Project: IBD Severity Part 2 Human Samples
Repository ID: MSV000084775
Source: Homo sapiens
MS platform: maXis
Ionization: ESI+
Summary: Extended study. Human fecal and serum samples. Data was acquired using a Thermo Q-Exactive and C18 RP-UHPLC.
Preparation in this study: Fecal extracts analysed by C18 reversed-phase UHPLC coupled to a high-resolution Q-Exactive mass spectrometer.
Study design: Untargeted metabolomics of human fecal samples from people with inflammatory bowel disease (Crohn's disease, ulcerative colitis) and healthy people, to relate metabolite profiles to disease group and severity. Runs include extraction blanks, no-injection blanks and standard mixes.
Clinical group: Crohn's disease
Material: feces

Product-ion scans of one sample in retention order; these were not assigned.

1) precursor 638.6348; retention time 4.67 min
Main peaks (> 25 %):
89.059	124.080	133.086	166.091	177.112	188.104
Other peaks (≤ 25 %):
102.067	144.076	146.094	221.138

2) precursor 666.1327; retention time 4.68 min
Main peaks (> 25 %):
89.060	133.085	144.077	166.090	177.111	188.101	232.129	666.124
Other peaks (≤ 25 %):
124.080	210.117

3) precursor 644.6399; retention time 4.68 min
Main peaks (> 25 %):
89.059	124.080	133.085	146.093	177.112
Other peaks (≤ 25 %):
80.054	102.067	155.098	166.089	221.138

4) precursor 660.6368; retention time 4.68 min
Main peaks (> 25 %):
89.060	124.080	133.085	144.077	146.093	166.090	177.112	188.103	210.116
Other peaks (≤ 25 %):
102.067

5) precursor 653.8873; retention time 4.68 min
Main peaks (> 25 %):
89.059	102.067	124.080	133.086	146.093	177.111
Other peaks (≤ 25 %):
80.055	144.077	155.099	221.137

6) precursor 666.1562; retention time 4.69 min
Main peaks (> 25 %):
89.059	102.067	124.080	133.086	155.099	177.112
Other peaks (≤ 25 %):
146.094	166.090	188.102	221.138

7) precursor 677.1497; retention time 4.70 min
Main peaks (> 25 %):
89.059	124.080	133.086	177.112
Other peaks (≤ 25 %):
144.076	146.093	155.099	166.090	188.104	221.137

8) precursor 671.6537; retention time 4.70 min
Main peaks (> 25 %):
89.059	102.067	124.081	133.086	144.077	146.094	166.090	177.112	188.104
Other peaks (≤ 25 %):
221.138

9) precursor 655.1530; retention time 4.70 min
Main peaks (> 25 %):
89.060	102.067	124.081	133.086	146.094	177.112	221.138
Other peaks (≤ 25 %):
155.100	166.090	199.126

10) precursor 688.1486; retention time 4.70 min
Main peaks (> 25 %):
89.060	124.080	133.086	144.076	166.090	177.112	221.138
Other peaks (≤ 25 %):
146.093	188.103	210.116

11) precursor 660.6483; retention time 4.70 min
Main peaks (> 25 %):
89.059	124.081	133.085	177.111	210.116
Other peaks (≤ 25 %):
155.100	166.091	188.101	221.140	232.129

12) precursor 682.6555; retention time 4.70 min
Main peaks (> 25 %):
89.060	124.080	133.085	144.077	166.090	177.112	188.103
Other peaks (≤ 25 %):
102.067	146.094	221.138

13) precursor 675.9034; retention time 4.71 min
Main peaks (> 25 %):
89.059	102.067	124.081	133.086	177.112
Other peaks (≤ 25 %):
146.094	155.099	168.107	199.126	221.137

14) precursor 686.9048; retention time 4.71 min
Main peaks (> 25 %):
89.059	102.067	124.080	133.086	155.099	177.112
Other peaks (≤ 25 %):
146.093	166.089	199.126	221.138

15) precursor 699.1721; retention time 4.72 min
Main peaks (> 25 %):
89.059	133.086	177.112	221.138
Other peaks (≤ 25 %):
102.067	124.080	146.094	155.099	166.090	188.103

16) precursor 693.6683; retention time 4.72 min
Main peaks (> 25 %):
89.060	102.067	124.081	133.086	166.090	177.112	188.103
Other peaks (≤ 25 %):
144.077	155.099	199.124

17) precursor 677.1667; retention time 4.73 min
Main peaks (> 25 %):
89.059	124.080	133.086	146.093	155.098	177.112	221.137
Other peaks (≤ 25 %):
102.067	166.090	199.125

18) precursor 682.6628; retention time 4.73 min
Main peaks (> 25 %):
89.059	124.081	133.085	177.111
Other peaks (≤ 25 %):
146.096	166.090	168.109	175.092	188.103	221.139

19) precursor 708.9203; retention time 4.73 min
Main peaks (> 25 %):
89.059	124.081	133.085	155.099	177.112	221.138
Other peaks (≤ 25 %):
102.068	146.094	166.090	199.124

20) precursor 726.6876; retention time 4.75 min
Main peaks (> 25 %):
89.060	133.085	144.077	166.090	177.112	188.103	221.138
Other peaks (≤ 25 %):
124.080	210.116	232.130

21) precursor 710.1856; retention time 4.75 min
Main peaks (> 25 %):
89.059	124.079	133.086	155.098	177.112	221.138
Other peaks (≤ 25 %):
146.094	188.104	199.124	265.163

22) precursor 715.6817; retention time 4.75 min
Main peaks (> 25 %):
89.060	124.081	133.086	155.099	166.089	177.110
Other peaks (≤ 25 %):
144.077	146.092	188.102	199.126

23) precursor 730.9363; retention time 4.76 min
Main peaks (> 25 %):
89.059	124.080	133.086	177.112	221.137
Other peaks (≤ 25 %):
87.044	102.067	146.094	155.100	199.124

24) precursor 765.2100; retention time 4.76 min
Main peaks (> 25 %):
89.060	133.086	177.113	221.140
Other peaks (≤ 25 %):
102.068	124.081	146.094	155.101	166.091	199.127

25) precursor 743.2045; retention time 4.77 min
Main peaks (> 25 %):
89.060	124.081	133.087	146.094	177.113	221.139
Other peaks (≤ 25 %):
155.100	168.108	188.105	199.126

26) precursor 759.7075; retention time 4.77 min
Main peaks (> 25 %):
89.060	124.082	133.086	166.091	177.114	221.139
Other peaks (≤ 25 %):
102.067	146.095	188.104	210.117

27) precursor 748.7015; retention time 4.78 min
Main peaks (> 25 %):
89.060	124.081	133.087	155.100	177.114	188.105	221.140
Other peaks (≤ 25 %):
102.068	166.092	199.125

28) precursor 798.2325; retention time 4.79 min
Main peaks (> 25 %):
89.060	124.081	133.086	146.094	177.113	221.139
Other peaks (≤ 25 %):
87.044	102.068	155.100	199.126

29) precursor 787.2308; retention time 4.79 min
Main peaks (> 25 %):
89.060	133.086	146.094	177.113	221.139
Other peaks (≤ 25 %):
102.068	124.081	155.100	168.108	199.127

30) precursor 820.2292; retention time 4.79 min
Main peaks (> 25 %):
89.060	133.086	177.113	221.139	820.219
Other peaks (≤ 25 %):
146.095	155.100	166.091	199.126	265.165

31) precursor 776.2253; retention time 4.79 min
Main peaks (> 25 %):
89.060	124.081	133.086	146.095	155.100	177.113	221.141
Other peaks (≤ 25 %):
102.068	199.126	265.167

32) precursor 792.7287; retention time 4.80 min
Main peaks (> 25 %):
89.060	133.086	177.113	188.105	199.126	221.140
Other peaks (≤ 25 %):
102.069	124.082	146.094	232.130

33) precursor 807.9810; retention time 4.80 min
Main peaks (> 25 %):
89.060	124.081	133.086	177.113	221.139
Other peaks (≤ 25 %):
146.095	155.100	175.097	199.126	265.165

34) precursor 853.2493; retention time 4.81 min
Main peaks (> 25 %):
89.059	133.085	177.111	221.137	265.164	853.237
Other peaks (≤ 25 %):
155.098	168.106	199.125	243.151

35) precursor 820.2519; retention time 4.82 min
Main peaks (> 25 %):
89.059	133.085	155.098	177.111	221.136
Other peaks (≤ 25 %):
102.067	124.080	168.107	199.125	265.164

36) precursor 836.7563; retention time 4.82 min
Main peaks (> 25 %):
89.059	124.079	133.086	166.090	177.112	221.139
Other peaks (≤ 25 %):
168.105	188.102	190.119	232.129

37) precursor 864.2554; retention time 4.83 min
Main peaks (> 25 %):
89.059	133.085	177.111	199.125	221.138
Other peaks (≤ 25 %):
124.080	146.094	155.099	243.151	265.164

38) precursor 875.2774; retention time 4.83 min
Main peaks (> 25 %):
89.059	133.085	177.112	221.137
Other peaks (≤ 25 %):
124.080	146.093	155.099	199.125	243.151	265.163

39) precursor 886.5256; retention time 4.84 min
Main peaks (> 25 %):
89.059	133.085	177.111	199.124	221.137	265.163
Other peaks (≤ 25 %):
117.090	155.098	190.119	243.151

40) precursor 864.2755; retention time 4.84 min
Main peaks (> 25 %):
89.059	124.080	133.085	146.093	177.111	221.138	265.164
Other peaks (≤ 25 %):
117.090	155.097	199.126

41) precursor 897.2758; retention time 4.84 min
Main peaks (> 25 %):
89.059	133.085	177.111	199.126	221.137	265.164
Other peaks (≤ 25 %):
117.091	124.080	188.104	243.151

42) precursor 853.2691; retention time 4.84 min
Main peaks (> 25 %):
89.059	133.085	155.100	177.112	221.137
Other peaks (≤ 25 %):
87.044	124.080	199.125	243.151	265.164

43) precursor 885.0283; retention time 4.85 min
Main peaks (> 25 %):
89.059	133.085	177.112	199.124	221.137	243.151
Other peaks (≤ 25 %):
124.080	146.092	155.098	265.163

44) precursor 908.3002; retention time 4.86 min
Main peaks (> 25 %):
89.059	133.083	177.109	199.122	221.135
Other peaks (≤ 25 %):
168.104	175.093	243.148	265.160	353.214

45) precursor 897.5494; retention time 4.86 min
Main peaks (> 25 %):
89.059	133.084	177.109	221.135	243.148
Other peaks (≤ 25 %):
102.065	124.079	168.104	219.118	265.160

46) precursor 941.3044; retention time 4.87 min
Main peaks (> 25 %):
89.058	133.084	177.110	199.122	221.136	232.125	265.161
Other peaks (≤ 25 %):
188.101	190.120	243.149

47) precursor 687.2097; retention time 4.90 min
Main peaks (> 25 %):
89.057	124.077	133.082	144.073	166.086	177.108	188.098	210.110	221.131	232.123

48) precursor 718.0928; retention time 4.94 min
Main peaks (> 25 %):
89.060	124.080	133.086	146.094	177.112	188.103	221.139
Other peaks (≤ 25 %):
102.067	144.076	199.125

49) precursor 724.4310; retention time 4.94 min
Main peaks (> 25 %):
89.060	102.067	124.080	133.086	144.077	146.093	166.089	177.111
Other peaks (≤ 25 %):
168.107	221.136

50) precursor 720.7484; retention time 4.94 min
Main peaks (> 25 %):
89.060	124.081	133.085	146.092	155.098	166.088	177.112	221.139
Other peaks (≤ 25 %):
168.107	232.127

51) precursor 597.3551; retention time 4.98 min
Main peaks (> 25 %):
89.059	124.079	133.086	177.111
Other peaks (≤ 25 %):
102.068	144.077	146.094	168.105	221.137	232.129

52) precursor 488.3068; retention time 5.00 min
Main peaks (> 25 %):
355.263	413.265	470.287
Other peaks (≤ 25 %):
297.974	353.387	471.303

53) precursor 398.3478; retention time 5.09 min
Main peaks (> 25 %):
398.343
Other peaks (≤ 25 %):
98.095	115.958	162.915

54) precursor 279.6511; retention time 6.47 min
Main peaks (> 25 %):
104.107	112.991	184.073
Other peaks (≤ 25 %):
86.096	118.920	131.002	139.031	162.946	180.958	198.969

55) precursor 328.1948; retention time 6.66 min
Main peaks (> 25 %):
103.053	131.048
Other peaks (≤ 25 %):
104.056	132.051	161.059

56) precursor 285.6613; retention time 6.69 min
Main peaks (> 25 %):
104.106	112.991	131.003	136.929	162.948	184.073	192.957	243.138
Other peaks (≤ 25 %):
86.095	180.960

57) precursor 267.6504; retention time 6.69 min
Main peaks (> 25 %):
86.097	104.106	112.990	154.940	180.958	184.073
Other peaks (≤ 25 %):
125.001	162.947	198.967	216.979

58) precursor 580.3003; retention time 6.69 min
Main peaks (> 25 %):
104.107
Other peaks (≤ 25 %):
86.096	162.947	180.956	459.247	460.251	475.217	478.263	483.234	534.287

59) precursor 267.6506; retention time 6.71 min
Main peaks (> 25 %):
86.096	104.106	112.992	136.930	184.073	198.968
Other peaks (≤ 25 %):
131.002	162.948	210.966	228.976

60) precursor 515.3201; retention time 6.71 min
Main peaks (> 25 %):
104.106	459.247
Other peaks (≤ 25 %):
313.274	460.250	515.316

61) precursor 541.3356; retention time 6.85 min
Main peaks (> 25 %):
104.106	485.265
Other peaks (≤ 25 %):
146.981	339.292	486.268	504.345	511.790	541.328

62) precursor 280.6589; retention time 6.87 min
Main peaks (> 25 %):
104.107	112.990	131.001	180.957	184.073	198.968
Other peaks (≤ 25 %):
86.096	125.000	136.931	162.947

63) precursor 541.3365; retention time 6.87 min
Main peaks (> 25 %):
104.106	485.263
Other peaks (≤ 25 %):
86.095	339.287	486.267	504.343

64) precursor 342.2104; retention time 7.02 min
Main peaks (> 25 %):
135.044
Other peaks (≤ 25 %):
103.053	112.076	124.112	131.048	158.072	159.044	171.113	187.077	199.113

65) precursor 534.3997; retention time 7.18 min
Main peaks (> 25 %):
104.106	184.074	534.402
Other peaks (≤ 25 %):
86.092	105.112	125.000	131.006	136.921	195.004	353.302

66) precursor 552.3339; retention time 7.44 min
Main peaks (> 25 %):
104.107	184.073	550.389
Other peaks (≤ 25 %):
86.098	185.074	256.905	367.318	368.320	479.243	488.999

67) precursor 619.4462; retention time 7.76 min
Main peaks (> 25 %):
393.969	540.006	558.014	619.440
Other peaks (≤ 25 %):
331.952	413.976	455.987	475.995	477.991	541.004

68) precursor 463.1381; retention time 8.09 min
Main peaks (> 25 %):
207.033	223.063	225.043	226.041	281.053	299.062
Other peaks (≤ 25 %):
149.046	224.064	227.041	301.058

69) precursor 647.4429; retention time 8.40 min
Main peaks (> 25 %):
343.195	361.206
Other peaks (≤ 25 %):
344.199	345.194	347.180	349.213	362.207

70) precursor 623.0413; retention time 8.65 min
Main peaks (> 25 %):
477.990	540.007	558.015	623.032
Other peaks (≤ 25 %):
351.963	393.967	415.976	455.986	475.987	541.013

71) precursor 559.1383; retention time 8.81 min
Main peaks (> 25 %):
287.003	347.796

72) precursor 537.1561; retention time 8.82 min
Main peaks (> 25 %):
223.066	225.042	281.051	285.010	299.061	355.070	356.074
Other peaks (≤ 25 %):
73.047	207.034	267.004

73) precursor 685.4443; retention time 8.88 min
Main peaks (> 25 %):
685.438
Other peaks (≤ 25 %):
80.947	226.953

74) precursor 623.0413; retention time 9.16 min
Main peaks (> 25 %):
477.990	540.006	558.016
Other peaks (≤ 25 %):
289.941	393.970	413.977	415.971	455.992	475.990	541.005

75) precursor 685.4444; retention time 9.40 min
Main peaks (> 25 %):
685.437
Other peaks (≤ 25 %):
184.889	226.951	273.110	284.816

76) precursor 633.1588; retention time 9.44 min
Main peaks (> 25 %):
633.151
Other peaks (≤ 25 %):
74.051	223.064	225.053	284.818	299.066	355.064	356.069	357.074	358.074

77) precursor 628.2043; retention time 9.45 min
Main peaks (> 25 %):
223.065	299.061	355.069
Other peaks (≤ 25 %):
73.046	281.053	300.059	341.015	356.073	357.067	371.098

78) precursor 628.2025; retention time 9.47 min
Main peaks (> 25 %):
285.009	299.063	355.072	356.070
Other peaks (≤ 25 %):
73.047	223.065	225.044	266.999	341.019	357.072

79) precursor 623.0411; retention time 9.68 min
Main peaks (> 25 %):
455.987	477.989	540.005	558.016
Other peaks (≤ 25 %):
331.954	393.973	413.977	415.975	475.992	541.005

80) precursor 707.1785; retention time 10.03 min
Main peaks (> 25 %):
707.169
Other peaks (≤ 25 %):
73.044	281.051	300.059	342.767	355.070	356.067	357.068	358.076	361.025

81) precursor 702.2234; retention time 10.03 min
Main peaks (> 25 %):
223.063	299.065	355.068	359.029	371.100	429.087
Other peaks (≤ 25 %):
281.050	285.010	297.082	356.069

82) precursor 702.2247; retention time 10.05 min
Main peaks (> 25 %):
223.063	299.059	355.073	356.072	359.026	429.086
Other peaks (≤ 25 %):
73.048	297.084	341.021	371.105

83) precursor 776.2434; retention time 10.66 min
Main peaks (> 25 %):
223.065	299.063	355.072	356.072	359.026	371.099	429.088
Other peaks (≤ 25 %):
357.070	372.102	445.119

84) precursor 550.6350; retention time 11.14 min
Main peaks (> 25 %):
550.630
Other peaks (≤ 25 %):
80.947	90.976	143.003	250.183	321.135	336.996	359.196

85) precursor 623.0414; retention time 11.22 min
Main peaks (> 25 %):
477.992	540.008	558.015
Other peaks (≤ 25 %):
80.948	206.896	216.921	391.992	393.971	455.986	475.993

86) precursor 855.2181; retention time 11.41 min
Main peaks (> 25 %):
216.924	300.063	355.069	356.068	357.071	371.102	372.102	373.097	429.085	445.108

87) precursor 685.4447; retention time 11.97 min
Main peaks (> 25 %):
216.923	685.436
Other peaks (≤ 25 %):
80.949	158.964	218.922	226.955

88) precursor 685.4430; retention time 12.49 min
Main peaks (> 25 %):
226.952	685.437
Other peaks (≤ 25 %):
80.947	90.977	158.963	209.083	216.925	218.925	483.003	683.554

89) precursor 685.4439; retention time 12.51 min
Main peaks (> 25 %):
216.923	685.435
Other peaks (≤ 25 %):
80.947	90.975	123.039	158.966	218.921	226.952	243.944	682.436

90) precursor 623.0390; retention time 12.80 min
Main peaks (> 25 %):
158.964	216.922	226.952	415.973	540.001	623.032
Other peaks (≤ 25 %):
80.947	218.920	455.986	558.006

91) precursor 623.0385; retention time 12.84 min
Main peaks (> 25 %):
158.962	216.924	226.950	477.989	540.006	558.016	623.032
Other peaks (≤ 25 %):
90.977	413.991	416.956

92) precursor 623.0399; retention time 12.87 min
Main peaks (> 25 %):
216.922	226.952	540.006	623.033
Other peaks (≤ 25 %):
90.977	158.961	352.898	455.986	477.990	558.007

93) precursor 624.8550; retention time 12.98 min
Main peaks (> 25 %):
622.029
Other peaks (≤ 25 %):
216.923	226.950	455.985	540.001	623.033

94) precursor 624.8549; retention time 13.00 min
Main peaks (> 25 %):
622.028
Other peaks (≤ 25 %):
90.976	158.963	216.922	218.921	226.950	477.994	540.008	558.015	623.028

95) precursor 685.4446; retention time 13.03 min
Main peaks (> 25 %):
216.923	685.437
Other peaks (≤ 25 %):
80.948	90.977	107.966	158.962	218.916	226.953	342.868	354.897

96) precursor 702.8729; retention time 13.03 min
Main peaks (> 25 %):
226.951
Other peaks (≤ 25 %):
90.975	118.970	158.963	200.955	206.890	216.919	362.927	424.220	430.917

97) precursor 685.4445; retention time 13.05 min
Main peaks (> 25 %):
216.924	226.949	685.435
Other peaks (≤ 25 %):
90.979	158.963	200.949	206.892	218.919	294.936	310.832

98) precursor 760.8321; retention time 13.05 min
Main peaks (> 25 %):
216.922	226.952	352.898
Other peaks (≤ 25 %):
158.963	200.951	218.921	354.899	362.937	420.887	488.873

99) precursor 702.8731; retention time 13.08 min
Main peaks (> 25 %):
226.951
Other peaks (≤ 25 %):
90.976	158.966	200.951	216.924	227.951	294.937	362.925	430.914

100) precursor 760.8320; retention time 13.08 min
Main peaks (> 25 %):
216.921	226.951	352.901
Other peaks (≤ 25 %):
158.964	217.925	218.923	336.930	354.894	362.928	420.883

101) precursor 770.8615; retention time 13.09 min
Main peaks (> 25 %):
158.963	226.951	362.925
Other peaks (≤ 25 %):
90.976	200.954	216.921	218.919	227.954	328.904	430.912

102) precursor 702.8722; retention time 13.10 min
Main peaks (> 25 %):
226.951	362.925
Other peaks (≤ 25 %):
90.977	158.963	200.960	216.921	294.941	430.917	566.905

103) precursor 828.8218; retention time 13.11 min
Main peaks (> 25 %):
216.922	226.952	420.886	430.915
Other peaks (≤ 25 %):
158.966	352.893	354.895	362.928	488.873	556.860

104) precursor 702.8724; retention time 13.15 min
Main peaks (> 25 %):
226.952
Other peaks (≤ 25 %):
90.977	158.964	294.936	362.927	430.913

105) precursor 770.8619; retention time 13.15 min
Main peaks (> 25 %):
226.951	362.928
Other peaks (≤ 25 %):
90.977	158.964	294.938	430.915

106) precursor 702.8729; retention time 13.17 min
Main peaks (> 25 %):
226.951
Other peaks (≤ 25 %):
90.976	158.964	227.955	294.940	362.925	430.915

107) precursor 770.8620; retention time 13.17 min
Main peaks (> 25 %):
226.952	362.927	430.914
Other peaks (≤ 25 %):
158.963	227.957	294.939	498.906

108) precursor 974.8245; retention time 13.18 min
Main peaks (> 25 %):
226.950	362.926	430.913	498.903	566.888
Other peaks (≤ 25 %):
90.976	158.964	363.927	702.870	770.852
